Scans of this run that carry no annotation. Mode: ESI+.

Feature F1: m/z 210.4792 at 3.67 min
123.069 | 9 / 125.079 | 5 / 135.108 | 7 / 153.027 | 10 / 154.147 | 6 /
163.130 | 8 / 165.052 | 8 / 181.091 | 100 / 182.109 | 5 / 183.147 | 4 /
191.021 | 22

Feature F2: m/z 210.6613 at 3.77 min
105.061 | 31 / 123.009 | 32 / 124.960 | 6 / 133.039 | 9 / 135.015 | 48 /
137.112 | 11 / 149.006 | 10 / 151.084 | 8 / 153.084 | 10 / 155.053 | 6 /
158.903 | 4 / 159.120 | 5 / 163.097 | 26 / 165.016 | 36 / 166.897 | 9 /
177.124 | 29 / 181.097 | 100 / 191.002 | 63

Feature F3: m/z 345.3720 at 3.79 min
169.092 | 16 / 313.057 | 100 / 314.091 | 19 / 327.131 | 9

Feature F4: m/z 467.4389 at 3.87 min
171.053 | 6 / 193.021 | 11 / 217.147 | 6 / 291.115 | 6 / 295.209 | 10 /
299.742 | 6 / 322.116 | 8 / 324.990 | 6 / 332.178 | 8 / 335.107 | 17 /
360.929 | 9 / 379.111 | 13 / 380.024 | 6 / 383.937 | 9 / 397.022 | 9 /
403.085 | 7 / 405.041 | 10 / 405.290 | 8 / 406.095 | 10 / 407.057 | 7 /
412.210 | 11 / 421.147 | 7 / 423.202 | 100 / 427.897 | 13 / 432.334 | 6 /
435.179 | 6 / 436.069 | 17 / 440.303 | 6 / 440.685 | 8 / 444.923 | 7 /
447.167 | 10 / 448.237 | 30 / 448.948 | 6 / 449.219 | 21 / 450.059 | 10 /
451.166 | 9

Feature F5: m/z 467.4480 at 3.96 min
170.990 | 10 / 199.069 | 19 / 215.022 | 9 / 261.022 | 14 / 290.990 | 14 /
297.304 | 14 / 303.023 | 20 / 324.336 | 11 / 335.022 | 9 / 361.053 | 30 /
361.897 | 12 / 366.053 | 11 / 371.022 | 10 / 378.109 | 17 / 379.135 | 24 /
380.246 | 17 / 381.303 | 9 / 398.022 | 9 / 403.072 | 18 / 404.146 | 12 /
405.227 | 17 / 405.990 | 10 / 408.992 | 10 / 410.022 | 10 / 423.213 | 100 /
424.235 | 11 / 425.053 | 17 / 431.208 | 13 / 431.962 | 12 / 432.146 | 10 /
434.209 | 18 / 437.135 | 10 / 440.366 | 23 / 448.136 | 43 / 449.199 | 44 /
449.967 | 11

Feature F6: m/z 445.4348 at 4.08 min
133.057 | 86 / 145.086 | 45 / 171.091 | 11 / 177.067 | 79 / 189.071 | 37 /
195.056 | 28 / 207.070 | 19 / 215.068 | 67 / 216.028 | 11 / 220.751 | 9 /
221.083 | 23 / 228.928 | 8 / 232.952 | 7 / 239.092 | 100 / 240.090 | 13 /
241.116 | 6 / 251.085 | 64 / 252.052 | 7 / 258.938 | 9 / 269.066 | 9 /
283.139 | 29 / 295.068 | 47 / 313.144 | 13 / 314.154 | 6 / 315.116 | 8 /
339.112 | 30 / 340.116 | 7 / 357.194 | 85 / 383.116 | 11 / 401.166 | 91 /
402.018 | 11 / 408.993 | 14 / 426.130 | 19 / 427.153 | 33 / 428.129 | 8 /
429.094 | 24

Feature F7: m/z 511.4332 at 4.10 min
155.897 | 4 / 260.910 | 6 / 301.172 | 4 / 335.180 | 6 / 361.110 | 6 /
367.026 | 4 / 379.184 | 7 / 405.108 | 14 / 421.127 | 4 / 423.061 | 9 /
423.210 | 7 / 449.222 | 15 / 450.170 | 5 / 459.213 | 4 / 467.198 | 100 /
468.146 | 8 / 469.474 | 6 / 489.218 | 15 / 490.231 | 29 / 490.873 | 5 /
491.222 | 83 / 492.183 | 46 / 493.178 | 14 / 494.078 | 7 / 494.585 | 5

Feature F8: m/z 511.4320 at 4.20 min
171.022 | 7 / 193.084 | 10 / 213.052 | 4 / 214.991 | 6 / 217.959 | 4 /
229.084 | 5 / 278.960 | 9 / 286.959 | 12 / 301.147 | 17 / 304.028 | 12 /
305.242 | 10 / 317.896 | 5 / 319.209 | 6 / 327.115 | 5 / 335.148 | 15 /
352.022 | 9 / 361.143 | 10 / 405.161 | 13 / 421.241 | 4 / 423.149 | 7 /
423.473 | 15 / 446.834 | 9 / 449.281 | 12 / 450.325 | 12 / 464.772 | 10 /
467.186 | 100 / 467.311 | 19 / 468.145 | 20 / 495.178 | 14

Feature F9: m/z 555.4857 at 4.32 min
204.989 | 12 / 243.046 | 17 / 257.082 | 9 / 259.021 | 19 / 261.146 | 7 /
274.084 | 12 / 305.115 | 14 / 335.084 | 51 / 345.089 | 43 / 361.034 | 37 /
361.740 | 12 / 379.147 | 15 / 405.459 | 30 / 406.228 | 41 / 424.055 | 17 /
424.370 | 20 / 449.086 | 89 / 467.151 | 7 / 467.398 | 41 / 469.246 | 20 /
477.177 | 11 / 491.359 | 24 / 493.022 | 19 / 493.223 | 50 / 493.897 | 29 /
494.303 | 17 / 511.086 | 100 / 511.255 | 58 / 512.182 | 73 / 537.366 | 43 /
537.746 | 16 / 539.022 | 13

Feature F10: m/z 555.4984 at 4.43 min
295.160 | 14 / 296.108 | 8 / 407.991 | 5 / 425.152 | 100 / 426.141 | 16 /
427.144 | 7 / 467.222 | 4 / 493.128 | 5 / 511.020 | 4 / 511.218 | 13 /
513.159 | 6 / 537.166 | 7 / 538.133 | 4

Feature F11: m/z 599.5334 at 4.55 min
237.000 | 19 / 245.022 | 11 / 260.086 | 12 / 284.116 | 14 / 311.021 | 5 /
315.305 | 9 / 334.022 | 18 / 355.866 | 14 / 361.191 | 24 / 378.994 | 7 /
405.147 | 8 / 405.992 | 21 / 425.960 | 5 / 449.333 | 6 / 449.742 | 11 /
450.991 | 7 / 454.959 | 17 / 467.210 | 18 / 468.334 | 6 / 472.303 | 8 /
481.398 | 25 / 493.147 | 8 / 506.928 | 12 / 509.084 | 18 / 510.927 | 6 /
511.157 | 11 / 520.835 | 14 / 537.992 | 21 / 544.522 | 26 / 552.680 | 7 /
555.214 | 96 / 555.355 | 14 / 555.659 | 9 / 556.268 | 53 / 581.193 | 100 /
582.278 | 9

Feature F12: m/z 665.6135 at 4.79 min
215.089 | 30 / 220.745 | 28 / 221.084 | 34 / 231.022 | 12 / 239.127 | 46 /
251.236 | 13 / 259.054 | 24 / 263.058 | 17 / 264.957 | 13 / 265.150 | 16 /
278.026 | 13 / 283.178 | 17 / 296.240 | 16 / 339.186 | 16 / 355.210 | 13 /
371.228 | 19 / 383.050 | 57 / 416.027 | 19 / 427.042 | 20 / 445.232 | 30 /
471.201 | 39 / 489.174 | 26 / 515.202 | 32 / 551.928 | 14 / 559.153 | 20 /
567.116 | 12 / 577.228 | 82 / 601.022 | 38 / 604.209 | 13 / 608.555 | 15 /
610.115 | 14 / 621.284 | 100 / 622.061 | 13 / 630.932 | 27 / 640.311 | 13 /
647.241 | 56

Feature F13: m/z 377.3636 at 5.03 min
133.007 | 100 / 145.020 | 14 / 148.078 | 19 / 177.121 | 40 / 178.213 | 16 /
184.022 | 12 / 189.085 | 21 / 192.072 | 47 / 194.994 | 14 / 214.053 | 34 /
229.193 | 14 / 233.084 | 18 / 235.928 | 37 / 239.088 | 17 / 243.090 | 16 /
253.991 | 19 / 258.114 | 57 / 271.960 | 12 / 279.048 | 15 / 280.108 | 19 /
283.008 | 25 / 295.049 | 17 / 304.053 | 11 / 312.991 | 16 / 319.206 | 30 /
327.128 | 26 / 332.097 | 16 / 333.055 | 25 / 339.100 | 16 / 341.043 | 17 /
355.110 | 69 / 358.103 | 57 / 359.194 | 35 / 360.139 | 50 / 360.993 | 14 /
371.128 | 27

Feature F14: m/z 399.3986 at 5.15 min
133.084 | 33 / 138.112 | 10 / 148.028 | 9 / 191.980 | 10 / 214.056 | 20 /
236.009 | 19 / 237.084 | 10 / 256.045 | 10 / 258.105 | 16 / 273.074 | 15 /
283.130 | 10 / 296.084 | 9 / 300.034 | 11 / 339.071 | 16 / 340.016 | 13 /
351.177 | 12 / 353.073 | 11 / 354.023 | 10 / 355.111 | 14 / 362.176 | 14 /
363.044 | 11 / 363.333 | 12 / 366.962 | 17 / 369.089 | 9 / 370.085 | 13 /
371.257 | 12 / 372.187 | 10 / 375.941 | 14 / 377.103 | 11 / 380.098 | 41 /
380.298 | 20 / 381.120 | 100 / 382.083 | 16 / 383.152 | 63 / 385.206 | 11 /
389.204 | 15

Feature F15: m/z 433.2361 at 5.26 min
195.164 | 42 / 223.124 | 100 / 224.088 | 8 / 224.890 | 9 / 251.070 | 35 /
252.072 | 21 / 268.743 | 9 / 289.112 | 9 / 292.177 | 10 / 298.096 | 10 /
300.065 | 11 / 317.143 | 14 / 331.081 | 12 / 333.137 | 15 / 349.119 | 13 /
358.171 | 9 / 360.137 | 10 / 386.136 | 14 / 387.150 | 14 / 388.105 | 27 /
389.276 | 9 / 396.044 | 10 / 396.888 | 9 / 397.158 | 28 / 400.101 | 12 /
401.138 | 12 / 403.972 | 11 / 410.173 | 10 / 413.194 | 20 / 414.155 | 66 /
415.182 | 95 / 416.184 | 54 / 417.226 | 43 / 424.048 | 9 / 424.692 | 16 /
425.199 | 11

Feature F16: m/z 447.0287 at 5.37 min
209.168 | 34 / 210.180 | 6 / 237.115 | 100 / 238.122 | 20 / 265.125 | 21 /
411.096 | 5 / 427.149 | 11 / 428.142 | 7 / 429.180 | 13 / 430.123 | 5

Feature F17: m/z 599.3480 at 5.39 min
305.062 | 9 / 347.038 | 12 / 356.048 | 12 / 382.211 | 9 / 389.888 | 16 /
414.741 | 9 / 423.198 | 21 / 424.201 | 9 / 449.278 | 10 / 467.170 | 28 /
470.116 | 11 / 486.062 | 16 / 493.170 | 15 / 508.994 | 15 / 510.089 | 10 /
511.281 | 12 / 524.236 | 11 / 537.386 | 14 / 538.313 | 10 / 551.898 | 9 /
552.858 | 15 / 554.080 | 17 / 555.244 | 44 / 556.424 | 16 / 563.112 | 14 /
564.135 | 12 / 567.195 | 15 / 569.088 | 9 / 573.162 | 11 / 579.120 | 15 /
580.141 | 35 / 581.205 | 27 / 581.505 | 12 / 582.160 | 100 / 583.052 | 13 /
584.306 | 10

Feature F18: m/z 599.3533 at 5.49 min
303.178 | 19 / 321.176 | 20 / 322.117 | 20 / 323.116 | 18 / 331.991 | 19 /
358.022 | 30 / 361.018 | 18 / 369.130 | 30 / 411.285 | 17 / 435.991 | 18 /
449.192 | 17 / 453.147 | 31 / 467.244 | 29 / 471.022 | 21 / 493.294 | 25 /
523.113 | 18 / 528.130 | 27 / 532.860 | 22 / 534.941 | 17 / 537.147 | 47 /
538.025 | 30 / 547.490 | 19 / 551.935 | 19 / 554.005 | 27 / 555.186 | 100 /
555.253 | 22 / 555.889 | 19 / 557.019 | 21 / 562.011 | 18 / 564.113 | 18 /
575.337 | 20 / 580.207 | 100 / 581.164 | 84 / 582.230 | 86 / 590.428 | 22 /
597.401 | 30

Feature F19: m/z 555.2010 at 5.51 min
229.149 | 15 / 261.741 | 13 / 278.157 | 30 / 281.143 | 11 / 329.172 | 13 /
376.048 | 16 / 405.227 | 12 / 407.148 | 14 / 425.046 | 15 / 438.683 | 12 /
441.146 | 18 / 449.165 | 14 / 467.185 | 12 / 475.071 | 14 / 490.048 | 23 /
490.967 | 15 / 491.357 | 13 / 492.179 | 14 / 493.198 | 38 / 507.263 | 12 /
511.209 | 53 / 513.139 | 25 / 517.099 | 16 / 518.044 | 34 / 519.144 | 24 /
520.168 | 12 / 523.167 | 15 / 524.148 | 37 / 534.089 | 13 / 535.099 | 40 /
535.635 | 15 / 536.142 | 100 / 537.170 | 51 / 538.060 | 20 / 538.288 | 33 /
539.181 | 11

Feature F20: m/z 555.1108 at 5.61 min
278.178 | 25 / 295.084 | 26 / 314.059 | 27 / 326.144 | 73 / 328.243 | 27 /
348.112 | 41 / 351.881 | 23 / 374.019 | 23 / 422.128 | 25 / 423.193 | 62 /
425.079 | 26 / 438.265 | 35 / 449.205 | 32 / 453.057 | 25 / 462.553 | 28 /
491.205 | 71 / 493.143 | 80 / 494.512 | 32 / 497.037 | 35 / 498.156 | 24 /
511.180 | 77 / 512.116 | 27 / 512.591 | 25 / 513.928 | 31 / 514.491 | 33 /
519.253 | 40 / 523.027 | 23 / 526.192 | 32 / 535.116 | 86 / 536.235 | 96 /
537.090 | 100 / 537.253 | 49 / 538.059 | 73 / 538.249 | 25 / 539.173 | 31 /
546.747 | 49

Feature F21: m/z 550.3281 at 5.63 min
312.158 | 12 / 407.320 | 5 / 435.247 | 23 / 531.144 | 4 / 533.225 | 100 /
534.206 | 28

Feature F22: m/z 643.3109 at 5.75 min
318.018 | 12 / 338.131 | 12 / 354.893 | 9 / 361.197 | 9 / 393.053 | 9 /
449.167 | 12 / 449.380 | 11 / 462.096 | 26 / 467.123 | 13 / 493.151 | 9 /
503.866 | 9 / 508.470 | 15 / 519.711 | 8 / 530.447 | 12 / 532.679 | 12 /
538.772 | 8 / 556.152 | 15 / 561.053 | 12 / 569.199 | 9 / 575.097 | 15 /
581.211 | 16 / 597.743 | 9 / 598.837 | 8 / 599.280 | 47 / 600.277 | 9 /
601.273 | 11 / 608.365 | 18 / 623.079 | 32 / 624.193 | 100 / 624.713 | 11 /
625.122 | 70 / 626.158 | 30 / 626.834 | 16 / 632.584 | 17 / 641.249 | 11 /
641.425 | 15

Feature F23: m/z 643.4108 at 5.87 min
223.209 | 18 / 326.143 | 15 / 379.203 | 24 / 385.071 | 14 / 405.162 | 17 /
419.169 | 19 / 426.835 | 14 / 441.062 | 13 / 462.172 | 38 / 464.178 | 15 /
472.140 | 20 / 479.159 | 21 / 488.120 | 28 / 493.053 | 17 / 494.110 | 18 /
506.120 | 20 / 511.300 | 18 / 528.211 | 19 / 531.897 | 21 / 535.147 | 17 /
544.115 | 15 / 556.094 | 19 / 556.710 | 20 / 578.460 | 18 / 579.154 | 16 /
581.092 | 32 / 587.273 | 15 / 593.991 | 16 / 599.254 | 77 / 606.063 | 15 /
608.078 | 27 / 624.039 | 100 / 624.241 | 55 / 625.151 | 73 / 626.299 | 38 /
627.051 | 22

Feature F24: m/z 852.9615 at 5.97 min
380.264 | 4 / 398.348 | 24 / 706.429 | 100 / 707.428 | 49 / 708.456 | 10

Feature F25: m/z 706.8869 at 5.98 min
380.284 | 7 / 398.308 | 57 / 399.318 | 18 / 560.367 | 100 / 561.334 | 30 /
562.307 | 9

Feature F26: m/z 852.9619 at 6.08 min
398.314 | 17 / 399.329 | 7 / 706.431 | 100 / 707.408 | 38 / 708.441 | 10

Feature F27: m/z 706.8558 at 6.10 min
380.253 | 8 / 398.308 | 58 / 399.426 | 20 / 438.428 | 4 / 440.174 | 4 /
560.374 | 100 / 561.382 | 51 / 562.303 | 7 / 611.709 | 4 / 672.209 | 5 /
687.373 | 9 / 688.333 | 5 / 691.617 | 5 / 694.116 | 4

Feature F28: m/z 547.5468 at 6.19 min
232.975 | 6 / 234.895 | 4 / 292.972 | 7 / 294.992 | 5 / 359.988 | 24 /
362.024 | 10 / 420.016 | 100 / 421.040 | 25 / 422.049 | 46 / 460.046 | 14 /
529.105 | 5

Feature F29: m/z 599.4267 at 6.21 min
217.052 | 18 / 240.183 | 20 / 245.054 | 40 / 310.077 | 17 / 326.257 | 21 /
349.067 | 15 / 360.067 | 55 / 361.166 | 15 / 391.159 | 17 / 418.178 | 18 /
449.206 | 18 / 456.231 | 15 / 464.023 | 15 / 483.228 | 15 / 490.241 | 23 /
493.237 | 21 / 511.265 | 19 / 517.157 | 19 / 540.118 | 26 / 547.453 | 15 /
555.203 | 100 / 556.310 | 16 / 557.256 | 17 / 564.091 | 27 / 564.403 | 21 /
567.120 | 22 / 570.177 | 23 / 571.324 | 18 / 580.078 | 55 / 580.346 | 46 /
581.136 | 83 / 582.224 | 49 / 582.910 | 25 / 583.861 | 18 / 591.160 | 28 /
597.187 | 16

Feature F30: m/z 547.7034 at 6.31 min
232.964 | 6 / 234.956 | 4 / 292.970 | 7 / 359.984 | 22 / 361.994 | 10 /
420.043 | 100 / 421.028 | 13 / 422.012 | 38 / 460.055 | 9 / 462.070 | 5

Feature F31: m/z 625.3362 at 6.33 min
364.045 | 8 / 460.128 | 14 / 461.083 | 9 / 462.235 | 15 / 463.123 | 7 /
488.119 | 100 / 489.116 | 24

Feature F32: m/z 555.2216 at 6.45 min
221.104 | 19 / 244.022 | 16 / 290.197 | 18 / 344.072 | 22 / 345.088 | 32 /
383.201 | 17 / 405.154 | 17 / 415.287 | 15 / 440.098 | 22 / 455.118 | 24 /
463.269 | 34 / 481.119 | 20 / 488.144 | 23 / 493.127 | 29 / 494.191 | 27 /
495.258 | 15 / 498.880 | 17 / 502.165 | 17 / 504.459 | 15 / 509.300 | 18 /
511.001 | 26 / 511.230 | 61 / 516.240 | 17 / 519.060 | 24 / 521.278 | 20 /
523.113 | 21 / 528.321 | 24 / 530.200 | 20 / 535.173 | 43 / 536.144 | 100 /
536.778 | 16 / 537.022 | 53 / 537.263 | 50 / 538.120 | 86 / 541.486 | 23 /
553.258 | 24

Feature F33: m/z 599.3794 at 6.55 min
345.190 | 13 / 350.225 | 12 / 372.118 | 26 / 382.086 | 13 / 383.310 | 13 /
386.059 | 15 / 391.084 | 12 / 399.053 | 13 / 449.074 | 15 / 454.712 | 20 /
465.084 | 21 / 468.960 | 16 / 473.155 | 22 / 477.991 | 13 / 480.494 | 13 /
493.210 | 26 / 511.232 | 15 / 521.929 | 12 / 530.928 | 17 / 535.009 | 13 /
536.993 | 16 / 537.203 | 13 / 552.190 | 12 / 553.915 | 14 / 554.105 | 23 /
555.304 | 100 / 558.119 | 12 / 562.104 | 18 / 564.280 | 33 / 567.116 | 15 /
567.351 | 18 / 569.333 | 16 / 580.203 | 86 / 580.838 | 13 / 581.244 | 68 /
582.269 | 19

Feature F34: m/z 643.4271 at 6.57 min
347.092 | 16 / 365.116 | 12 / 399.208 | 15 / 417.214 | 17 / 430.144 | 13 /
449.215 | 20 / 459.495 | 13 / 465.273 | 13 / 466.991 | 12 / 469.092 | 14 /
489.087 | 12 / 493.145 | 25 / 504.127 | 13 / 513.162 | 14 / 525.367 | 13 /
532.109 | 13 / 552.616 | 13 / 555.275 | 22 / 556.140 | 18 / 579.143 | 12 /
581.303 | 39 / 599.258 | 100 / 600.181 | 26 / 608.229 | 46 / 610.244 | 13 /
610.773 | 15 / 614.301 | 13 / 623.224 | 67 / 623.787 | 25 / 624.163 | 83 /
625.159 | 60 / 626.083 | 17 / 626.264 | 15 / 627.065 | 23 / 628.242 | 17 /
629.681 | 14

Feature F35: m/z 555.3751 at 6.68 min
267.866 | 27 / 309.378 | 24 / 355.272 | 19 / 368.181 | 18 / 380.156 | 22 /
407.145 | 21 / 411.991 | 40 / 445.209 | 20 / 456.960 | 20 / 460.031 | 19 /
482.588 | 25 / 491.098 | 22 / 492.110 | 24 / 494.158 | 27 / 495.150 | 22 /
496.119 | 22 / 497.177 | 21 / 506.129 | 21 / 509.868 | 22 / 511.211 | 100 /
512.213 | 34 / 519.117 | 26 / 520.199 | 18 / 522.166 | 54 / 523.068 | 39 /
524.954 | 26 / 526.261 | 46 / 531.101 | 34 / 533.627 | 42 / 535.410 | 30 /
536.099 | 32 / 536.389 | 25 / 537.138 | 66 / 538.260 | 43 / 546.084 | 36 /
546.890 | 26

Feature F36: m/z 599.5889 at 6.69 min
228.085 | 22 / 268.178 | 28 / 272.991 | 27 / 286.966 | 22 / 331.397 | 44 /
336.835 | 24 / 347.090 | 34 / 350.005 | 54 / 390.168 | 44 / 393.244 | 22 /
395.147 | 27 / 430.246 | 50 / 478.241 | 32 / 511.144 | 21 / 513.183 | 32 /
531.685 | 42 / 537.141 | 35 / 540.032 | 23 / 550.797 | 25 / 551.969 | 34 /
555.309 | 100 / 556.063 | 20 / 556.274 | 25 / 562.218 | 21 / 564.146 | 37 /
566.223 | 74 / 567.166 | 31 / 570.310 | 25 / 576.187 | 25 / 580.179 | 94 /
580.394 | 27 / 581.208 | 81 / 582.114 | 48 / 583.189 | 44 / 589.229 | 28 /
589.882 | 56

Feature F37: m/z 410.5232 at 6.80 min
134.149 | 8 / 162.110 | 33 / 163.126 | 6 / 190.045 | 65 / 191.064 | 8 /
283.135 | 100 / 284.156 | 22 / 289.049 | 24 / 290.038 | 7

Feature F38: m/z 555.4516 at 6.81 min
213.075 | 21 / 220.058 | 23 / 221.968 | 20 / 235.059 | 23 / 345.133 | 26 /
349.183 | 23 / 351.928 | 42 / 363.122 | 22 / 379.159 | 49 / 391.053 | 26 /
394.366 | 24 / 407.962 | 26 / 427.304 | 25 / 436.048 | 24 / 481.109 | 42 /
490.990 | 23 / 493.200 | 36 / 494.188 | 26 / 495.146 | 30 / 496.301 | 32 /
507.172 | 23 / 511.151 | 100 / 511.505 | 26 / 513.176 | 42 / 518.107 | 45 /
518.991 | 21 / 520.154 | 27 / 536.025 | 28 / 536.317 | 50 / 537.093 | 41 /
537.264 | 27 / 538.156 | 35 / 539.190 | 31 / 539.670 | 23 / 545.281 | 22 /
545.737 | 23

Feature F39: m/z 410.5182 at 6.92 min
134.124 | 7 / 162.043 | 39 / 190.037 | 73 / 191.026 | 7 / 283.159 | 100 /
284.140 | 21 / 289.078 | 19 / 341.050 | 14 / 349.063 | 7 / 379.211 | 7 /
391.194 | 7 / 392.252 | 8 / 393.178 | 5 / 400.149 | 6

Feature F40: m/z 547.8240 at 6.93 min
292.932 | 5 / 300.005 | 5 / 341.993 | 4 / 359.980 | 38 / 361.047 | 5 /
362.009 | 15 / 363.093 | 5 / 420.020 | 100 / 421.024 | 16 / 422.010 | 38 /
487.048 | 5 / 529.202 | 5

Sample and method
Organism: Fungi
Mass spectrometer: amaZon X
Preparation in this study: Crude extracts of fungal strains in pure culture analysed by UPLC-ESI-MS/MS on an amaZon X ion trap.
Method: UPLC-ESI-MS/MS, amaZon X
Setting: root endosphere isolate
Material: crude extract of pure fungal culture
Title: Metabolomics-based chemotaxonomy of root endophytic fungi - UPLC-ESI-MS/MS dataset
Accession: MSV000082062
